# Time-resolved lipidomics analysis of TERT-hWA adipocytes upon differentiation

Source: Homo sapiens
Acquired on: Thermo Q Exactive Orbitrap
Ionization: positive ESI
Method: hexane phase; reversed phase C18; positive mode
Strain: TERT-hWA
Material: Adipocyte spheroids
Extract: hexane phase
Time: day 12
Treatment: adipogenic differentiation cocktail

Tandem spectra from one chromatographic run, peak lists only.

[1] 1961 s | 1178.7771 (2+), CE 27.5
226.9519;70
294.9396;9
362.9270;70
430.9149;100
498.9024;34
566.8900;25
634.8775;13
702.8647;12
770.8519;9
838.8397;6

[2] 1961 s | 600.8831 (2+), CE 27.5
89.0604;19
90.9772;28
97.0086;13
133.0863;27
158.9644;44
177.1126;9
226.9519;100
294.9393;6
362.9271;21
430.9150;9

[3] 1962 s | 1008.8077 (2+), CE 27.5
158.9644;35
226.9519;100
294.9397;7
362.9270;43
430.9149;62
498.9025;25
566.8901;30
634.8780;17
702.8642;21
770.8521;12

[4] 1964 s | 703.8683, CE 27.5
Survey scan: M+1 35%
90.9772;20
97.0068;9
158.9643;28
159.9676;5
226.9518;100
227.9554;37
294.9396;3
363.9315;6
448.1917;3
589.8828;4

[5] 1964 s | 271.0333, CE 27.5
57.0708;6
66.0808;16
66.0828;20
97.0075;13
99.0809;5
135.0032;100
159.0211;20
171.0636;5
219.0786;5
245.8598;4

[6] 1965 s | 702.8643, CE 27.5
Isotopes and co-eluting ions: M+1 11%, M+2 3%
90.9772;14
97.0077;3
158.9644;20
226.9519;100
294.9392;2
362.9267;5

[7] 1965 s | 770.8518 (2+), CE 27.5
158.9644;13
226.9518;100
294.9394;6
362.9269;28
430.9147;11

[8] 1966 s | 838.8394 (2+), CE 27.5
158.9643;10
226.9518;100
294.9394;10
362.9268;51
430.9146;29
498.9021;5
566.8903;3

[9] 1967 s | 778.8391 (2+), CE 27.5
158.9644;23
174.9382;8
226.9518;100
242.9259;52
294.9394;8
362.9261;35
378.9010;10
430.9146;40
446.8897;13
566.8902;10

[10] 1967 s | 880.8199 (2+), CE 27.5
158.9644;30
174.9382;15
226.9518;100
242.9259;43
362.9271;51
378.9007;11
430.9145;55
446.8891;23
498.9039;19
566.8911;12

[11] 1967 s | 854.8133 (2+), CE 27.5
158.9643;8
174.9382;8
226.9519;52
228.9316;5
242.9259;100
310.9134;11
362.9264;23
378.9010;41
430.9151;13
446.8893;19

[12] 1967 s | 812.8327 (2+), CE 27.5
158.9642;27
174.9380;17
226.9518;100
242.9260;52
362.9267;53
378.9016;21
430.9148;64
446.8882;15
498.9036;12
566.8895;16

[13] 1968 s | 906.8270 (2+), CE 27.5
158.9643;10
226.9518;100
294.9395;10
362.9269;56
430.9147;39
498.9019;6
566.8902;4
702.8679;2

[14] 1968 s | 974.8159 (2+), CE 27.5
158.9643;12
226.9519;100
294.9393;15
362.9269;73
430.9148;62
498.9024;12
566.8890;7
634.8782;3
702.8665;3
770.8521;2

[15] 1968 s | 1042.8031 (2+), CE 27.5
158.9644;14
226.9519;100
294.9396;11
362.9270;88
430.9149;94
498.9026;22
566.8896;11
634.8769;6
702.8648;4
770.8511;5

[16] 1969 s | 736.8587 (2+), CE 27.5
158.9644;31
226.9518;100
294.9393;7
362.9269;34
430.9149;27
498.9009;6
566.8879;4
776.5698;3
1427.7687;3
1469.6663;3

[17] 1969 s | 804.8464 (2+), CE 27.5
158.9644;31
226.9519;100
228.7672;4
228.7772;3
294.9395;6
362.9271;48
430.9151;39
464.9197;6
498.9017;13
566.8918;9

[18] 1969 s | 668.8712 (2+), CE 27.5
97.0058;8
97.0087;8
158.9645;39
226.9519;100
242.9262;5
294.9391;9
315.3842;5
362.9271;26
430.9149;18
1052.5352;5

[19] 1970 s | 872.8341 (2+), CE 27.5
158.9645;30
226.9519;100
270.9783;5
294.9397;5
362.9267;42
430.9148;46
498.9019;19
566.8896;16
634.8770;9
845.5515;4

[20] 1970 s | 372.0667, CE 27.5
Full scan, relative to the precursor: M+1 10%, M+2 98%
90.9773;53
97.0053;37
97.0086;100
98.9846;51
103.0396;55
105.9507;27
105.9542;26
174.9923;62
234.2013;25
297.3514;27

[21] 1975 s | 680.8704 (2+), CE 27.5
103.0395;5
158.9644;33
204.9579;9
226.9518;100
272.9449;73
340.9317;15
408.9211;7
495.2647;6
551.3278;8
607.3932;5

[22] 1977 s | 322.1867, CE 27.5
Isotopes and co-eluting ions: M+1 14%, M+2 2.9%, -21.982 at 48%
97.0064;100
144.1184;44
209.0427;45
273.1222;51

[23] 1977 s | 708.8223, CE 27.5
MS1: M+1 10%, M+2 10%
97.0073;18
148.1504;7
232.9083;31
288.9228;9
300.8959;100
368.8829;35
436.8711;9
486.3087;7
694.3323;7
703.9828;6

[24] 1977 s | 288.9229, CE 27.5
82.9270;2
90.9773;100
97.0081;6
220.9348;16

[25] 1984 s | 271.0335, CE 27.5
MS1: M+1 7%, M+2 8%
65.0444;13
80.9746;16
89.0439;17
97.0061;31
97.0088;26
109.1019;16
135.0033;100
137.8881;15
159.0209;22
228.9246;19

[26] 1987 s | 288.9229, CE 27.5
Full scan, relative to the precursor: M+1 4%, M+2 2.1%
90.9773;100
97.0084;2
220.9351;16

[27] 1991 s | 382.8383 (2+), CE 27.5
66.0683;12
66.0702;40
97.0060;10
97.0091;9
164.9209;100
166.9167;7
220.9145;5
284.8705;20
396.4473;5
743.6616;6

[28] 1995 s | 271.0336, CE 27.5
50.9269;31
91.0457;26
97.0075;98
120.0233;29
135.0032;100
159.0212;55
164.9206;34
228.9250;40
250.1402;33

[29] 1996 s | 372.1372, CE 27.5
66.0943;20
66.0961;100
90.9772;20
97.0073;37
98.9848;18
267.1907;10
327.0784;12

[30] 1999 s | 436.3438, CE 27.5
90.9773;27
97.0060;27
97.0087;21
164.9209;54
220.9348;21
232.9083;85
300.8956;19
318.8451;40
360.8940;26
368.8224;100
